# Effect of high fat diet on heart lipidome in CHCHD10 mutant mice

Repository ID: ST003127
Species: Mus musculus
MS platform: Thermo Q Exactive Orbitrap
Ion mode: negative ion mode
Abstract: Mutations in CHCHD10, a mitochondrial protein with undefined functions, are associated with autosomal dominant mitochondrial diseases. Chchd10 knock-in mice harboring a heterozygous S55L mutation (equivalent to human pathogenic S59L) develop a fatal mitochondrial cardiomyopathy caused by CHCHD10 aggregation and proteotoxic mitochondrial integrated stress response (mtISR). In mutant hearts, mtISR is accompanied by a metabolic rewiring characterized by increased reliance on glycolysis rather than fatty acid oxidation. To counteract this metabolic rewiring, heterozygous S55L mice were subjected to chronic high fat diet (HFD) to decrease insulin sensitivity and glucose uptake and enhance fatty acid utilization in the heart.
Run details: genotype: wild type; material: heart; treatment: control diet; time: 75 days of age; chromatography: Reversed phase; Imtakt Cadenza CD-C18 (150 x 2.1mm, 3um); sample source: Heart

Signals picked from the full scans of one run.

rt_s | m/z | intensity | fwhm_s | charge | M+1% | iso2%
816 | 795.519 | 3.3e5 | 12 | 1 | 52 | 18
816 | 824.542 | 3.1e5 | 19 | 1 | 44 | 12
816 | 1474.829 | 7.9e4 | 11 | 1 | 81 | 40
816 | 652.457 | 7.9e4 | 12 | 1 | 33 | -
816 | 892.530 | 5.9e4 | 23 | - | - | -
817 | 966.549 | 3.0e5 | 13 | 1 | 58 | -
817 | 915.551 | 1.6e5 | 14 | - | - | -
817 | 1034.536 | 1.0e5 | 13 | 1 | 62 | 26
817 | 983.538 | 7.6e4 | 13 | - | - | -
817 | 904.512 | 5.9e4 | 17 | 1 | 57 | -
818 | 888.533 | 8.4e4 | 13 | 1 | 60 | -
818 | 1051.524 | 4.5e4 | 13 | - | - | -
819 | 1000.535 | 6.3e4 | 20 | - | - | -
822 | 968.556 | 6.0e4 | 14 | - | - | -
822 | 969.535 | 4.7e4 | 12 | 1 | 66 | -
822 | 1046.491 | 4.6e4 | 23 | - | - | -
823 | 984.520 | 1.7e5 | 23 | 1 | 50 | 26
823 | 1034.481 | 7.9e4 | 12 | 1 | 49 | -
823 | 939.480 | 6.7e4 | 12 | 1 | 54 | 44
823 | 821.535 | 5.9e4 | 12 | - | - | -
823 | 900.516 | 5.3e4 | 20 | - | - | -
823 | 906.508 | 4.9e4 | 22 | - | - | -
823 | 745.503 | 4.7e4 | 13 | 1 | 47 | -
824 | 916.532 | 4.8e5 | 22 | 1 | 52 | 16
824 | 949.506 | 4.4e5 | 12 | 1 | 56 | 19
824 | 1017.494 | 1.6e5 | 12 | 1 | 55 | 25
824 | 837.490 | 1.5e5 | 12 | - | - | -
824 | 854.481 | 7.7e4 | 13 | 1 | 35 | -
824 | 978.502 | 5.0e4 | 22 | 1 | 64 | 42
825 | 966.496 | 1.8e5 | 12 | 1 | 54 | 36
825 | 905.478 | 5.9e4 | 12 | - | - | -
826 | 1085.481 | 5.7e4 | 12 | 1 | 87 | -
826 | 1052.511 | 5.5e4 | 23 | - | - | -
827 | 834.509 | 4.1e5 | 12 | 1 | 59 | 19
827 | 902.498 | 6.5e4 | 11 | 1 | 53 | -
829 | 924.577 | 1.5e5 | 13 | 1 | 58 | 17
830 | 719.535 | 3.5e5 | 13 | 1 | 40 | 10
830 | 787.523 | 6.9e4 | 12 | - | - | -
831 | 788.524 | 7.1e4 | 18 | - | - | -
831 | 722.499 | 5.8e4 | 13 | 1 | 44 | -
831 | 743.491 | 5.7e4 | 12 | 1 | 42 | -
832 | 975.525 | 1.2e5 | 13 | - | - | -
832 | 838.521 | 9.3e4 | 23 | - | - | -
833 | 992.515 | 4.7e4 | 12 | 1 | 57 | -
838 | 810.508 | 5.7e4 | 12 | 1 | 53 | -
840 | 588.467 | 3.3e5 | 14 | 1 | 34 | 5
842 | 896.468 | 6.1e4 | 8 | 1 | 62 | 23
843 | 828.481 | 1.5e5 | 11 | 1 | 69 | 17
843 | 891.480 | 6.5e4 | 7 | - | - | -
844 | 748.513 | 8.6e4 | 13 | 1 | 29 | -
846 | 1095.512 | 1.1e5 | 8 | - | - | -
846 | 1140.493 | 7.5e4 | 13 | - | - | -
846 | 1017.493 | 6.2e4 | 12 | - | - | -
846 | 762.541 | 5.7e4 | 7 | 1 | 60 | -
846 | 1068.494 | 4.7e4 | 8 | - | - | -
847 | 1027.524 | 3.2e5 | 20 | 1 | 44 | 15
847 | 1078.523 | 2.4e5 | 21 | - | - | -
847 | 976.529 | 1.2e5 | 23 | 1 | 52 | -
847 | 949.507 | 1.2e5 | 20 | - | - | -
847 | 1013.546 | 5.6e4 | 19 | - | - | -
847 | 1091.482 | 5.5e4 | 5 | 1 | 98 | -
847 | 254.064 | 5.4e4 | 10 | - | - | -
847 | 1088.479 | 5.0e4 | 16 | - | - | -
847 | 309.170 | 4.9e4 | 15 | - | - | -
848 | 798.529 | 4.3e5 | 10 | 1 | 52 | 14
848 | 932.520 | 3.3e5 | 21 | 1 | 63 | 51
848 | 1072.504 | 1.8e5 | 19 | 1 | 61 | -
848 | 813.538 | 1.4e5 | 9 | - | - | -
848 | 1000.502 | 1.2e5 | 8 | 1 | 68 | -
848 | 1080.536 | 8.1e4 | 17 | - | - | -
848 | 1089.491 | 7.4e4 | 19 | - | - | -
848 | 1146.512 | 7.3e4 | 20 | 1 | 52 | -
849 | 1005.523 | 2.8e5 | 17 | - | - | -
849 | 927.533 | 2.5e5 | 15 | - | - | -
849 | 874.490 | 2.0e5 | 15 | - | - | -
849 | 988.539 | 1.5e5 | 16 | 1 | 71 | 52
849 | 994.522 | 1.4e5 | 13 | 1 | 61 | -
849 | 235.926 | 9.0e4 | 5 | - | - | -
849 | 1576.113 | 8.3e4 | 3 | - | - | -
849 | 1019.493 | 8.0e4 | 17 | - | - | -
849 | 690.005 | 7.1e4 | 22 | - | - | -
849 | 242.176 | 6.2e4 | 12 | - | - | -
849 | 782.534 | 5.0e4 | 13 | - | - | -
850 | 918.587 | 7.7e4 | 13 | - | - | -
851 | 814.538 | 4.9e5 | 13 | - | - | -
851 | 786.506 | 8.9e4 | 7 | - | - | -
851 | 749.544 | 7.7e4 | 8 | - | - | -
851 | 1090.481 | 7.4e4 | 20 | - | - | -
851 | 1133.474 | 6.3e4 | 13 | - | - | -
851 | 875.228 | 6.2e4 | 10 | - | - | -
853 | 1004.518 | 4.6e5 | 17 | - | - | -
853 | 1026.507 | 1.5e5 | 20 | - | - | -
853 | 1015.640 | 9.6e4 | 15 | 1 | 77 | -
853 | 221.154 | 8.7e4 | 14 | - | - | -
853 | 218.893 | 6.9e4 | 16 | - | - | -
853 | 875.248 | 6.5e4 | 13 | - | - | -
853 | 218.520 | 5.8e4 | 10 | - | - | -
853 | 1166.990 | 5.7e4 | 35 | - | - | -
854 | 866.531 | 4.9e5 | 17 | 1 | 50 | 18
854 | 926.531 | 4.5e5 | 13 | - | - | -
854 | 958.522 | 4.5e5 | 15 | - | - | -
854 | 1022.489 | 2.0e5 | 17 | 1 | 69 | 57
854 | 218.642 | 1.8e5 | 14 | - | - | -
854 | 875.492 | 1.4e5 | 10 | - | - | -
854 | 236.105 | 9.2e4 | 30 | - | - | -
854 | 1020.495 | 8.4e4 | 19 | - | - | -
854 | 1002.506 | 5.5e4 | 23 | - | - | -
854 | 1044.512 | 5.3e4 | 20 | - | - | -
855 | 815.542 | 2.9e5 | 13 | 1 | 26 | -
855 | 1012.545 | 1.8e5 | 17 | - | - | -
855 | 1006.525 | 1.0e5 | 17 | - | - | -
855 | 928.536 | 6.9e4 | 16 | - | - | -
855 | 1074.510 | 6.3e4 | 9 | - | - | -
855 | 218.768 | 4.9e4 | 17 | - | - | -
856 | 1079.531 | 1.6e5 | 20 | - | - | -
856 | 1061.490 | 1.4e5 | 22 | 1 | 77 | -
856 | 1065.486 | 7.3e4 | 9 | - | - | -
856 | 1091.480 | 5.1e4 | 7 | - | - | -
856 | 750.549 | 5.0e4 | 8 | - | - | -
856 | 1096.513 | 4.7e4 | 10 | - | - | -
857 | 854.497 | 9.2e4 | 20 | 1 | 54 | -
857 | 820.516 | 6.0e4 | 8 | - | - | -
857 | 649.952 | 5.0e4 | 9 | - | - | -
858 | 734.476 | 3.9e5 | 13 | 1 | 40 | -
858 | 795.516 | 2.1e5 | 14 | 1 | 40 | -
858 | 1094.494 | 6.6e4 | 22 | - | - | -
858 | 1016.484 | 4.5e4 | 7 | - | - | -
859 | 632.492 | 1.5e5 | 12 | 1 | 45 | -
859 | 1043.498 | 6.4e4 | 3 | - | - | -
859 | 802.464 | 4.6e4 | 7 | - | - | -
861 | 916.480 | 7.1e4 | 12 | - | - | -
861 | 790.501 | 6.4e4 | 8 | 1 | 69 | -
861 | 922.486 | 5.5e4 | 10 | - | - | -
862 | 977.475 | 5.6e4 | 10 | 1 | 66 | -
863 | 942.496 | 4.1e5 | 12 | 1 | 45 | -
863 | 993.493 | 3.0e5 | 12 | 1 | 51 | 22
863 | 1010.481 | 1.1e5 | 15 | 1 | 64 | 32
863 | 1077.454 | 5.0e4 | 8 | 1 | 101 | -
864 | 915.478 | 1.6e5 | 10 | - | - | -
864 | 987.477 | 1.1e5 | 10 | 1 | 59 | -
864 | 1009.475 | 8.4e4 | 20 | - | - | -
864 | 1055.461 | 7.4e4 | 8 | - | - | -
864 | 736.489 | 6.4e4 | 17 | - | - | -
864 | 917.479 | 5.9e4 | 7 | - | - | -
866 | 878.496 | 1.7e5 | 12 | 1 | 82 | 29
866 | 589.470 | 6.3e4 | 14 | - | - | -
866 | 861.489 | 5.3e4 | 13 | 1 | 56 | -
866 | 745.503 | 5.2e4 | 9 | 1 | 70 | -
866 | 473.282 | 5.0e4 | 19 | - | - | -
866 | 1165.720 | 4.9e4 | 9 | 1 | 55 | -
869 | 895.484 | 1.0e5 | 13 | - | - | -
869 | 248.921 | 7.2e4 | 21 | - | - | -
869 | 946.482 | 5.8e4 | 9 | 1 | 62 | -
869 | 804.519 | 4.8e4 | 14 | 1 | 63 | -
869 | 1155.482 | 4.7e4 | 14 | 1 | 66 | -
870 | 1050.440 | 6.6e4 | 12 | 1 | 62 | -
870 | 1030.481 | 4.9e4 | 6 | - | - | -
871 | 821.534 | 3.6e5 | 11 | 1 | 46 | -
871 | 941.491 | 2.2e5 | 16 | - | - | -
871 | 916.532 | 1.5e5 | 13 | 1 | 55 | -
871 | 768.497 | 1.5e5 | 13 | 1 | 63 | -
871 | 967.495 | 1.4e5 | 14 | - | - | -
871 | 1003.494 | 1.0e5 | 12 | - | - | -
871 | 816.518 | 6.4e4 | 14 | - | - | -
871 | 985.459 | 5.8e4 | 12 | 1 | 68 | -
871 | 984.482 | 5.6e4 | 11 | - | - | -
871 | 1118.428 | 5.4e4 | 11 | 1 | 66 | -
871 | 1053.491 | 5.0e4 | 12 | - | - | -
871 | 1149.464 | 4.9e4 | 12 | - | - | -
872 | 1019.509 | 4.7e5 | 14 | 1 | 56 | 21
872 | 231.931 | 2.7e5 | 98 | - | - | -
872 | 1271.747 | 1.6e5 | 12 | 1 | 66 | 41
872 | 1087.496 | 1.6e5 | 13 | 1 | 62 | -
872 | 1013.493 | 1.6e5 | 15 | 1 | 69 | 25
872 | 1035.483 | 9.9e4 | 13 | - | - | -
872 | 1103.470 | 8.3e4 | 12 | 1 | 80 | -
872 | 806.534 | 8.1e4 | 19 | 1 | 71 | -
872 | 819.517 | 7.9e4 | 19 | 1 | 53 | -
872 | 220.886 | 7.6e4 | 13 | - | - | -
872 | 1197.749 | 7.2e4 | 8 | 1 | 65 | 18
872 | 981.506 | 6.7e4 | 13 | - | - | -
872 | 891.455 | 5.3e4 | 6 | - | - | -
872 | 950.591 | 5.1e4 | 12 | - | - | -
872 | 1028.464 | 5.1e4 | 13 | 1 | 77 | -
872 | 1024.461 | 5.0e4 | 9 | 1 | 96 | 96
872 | 958.438 | 4.9e4 | 13 | - | - | -
872 | 1098.467 | 4.8e4 | 8 | - | - | -
872 | 633.885 | 4.7e4 | 12 | - | - | -
873 | 845.470 | 2.3e5 | 11 | 1 | 44 | -
873 | 1036.498 | 1.8e5 | 15 | 1 | 54 | 18
873 | 1081.481 | 9.9e4 | 14 | 1 | 74 | -
873 | 982.453 | 6.1e4 | 14 | 1 | 97 | -
873 | 791.516 | 5.2e4 | 14 | - | - | -
875 | 896.466 | 1.8e5 | 13 | 1 | 46 | -
875 | 797.535 | 1.3e5 | 13 | - | - | -
875 | 842.513 | 8.1e4 | 13 | 1 | 50 | -
875 | 818.451 | 7.7e4 | 13 | 1 | 48 | -
875 | 823.489 | 6.2e4 | 13 | - | - | -
875 | 823.538 | 5.5e4 | 12 | - | - | -
875 | 844.455 | 5.2e4 | 14 | - | - | -
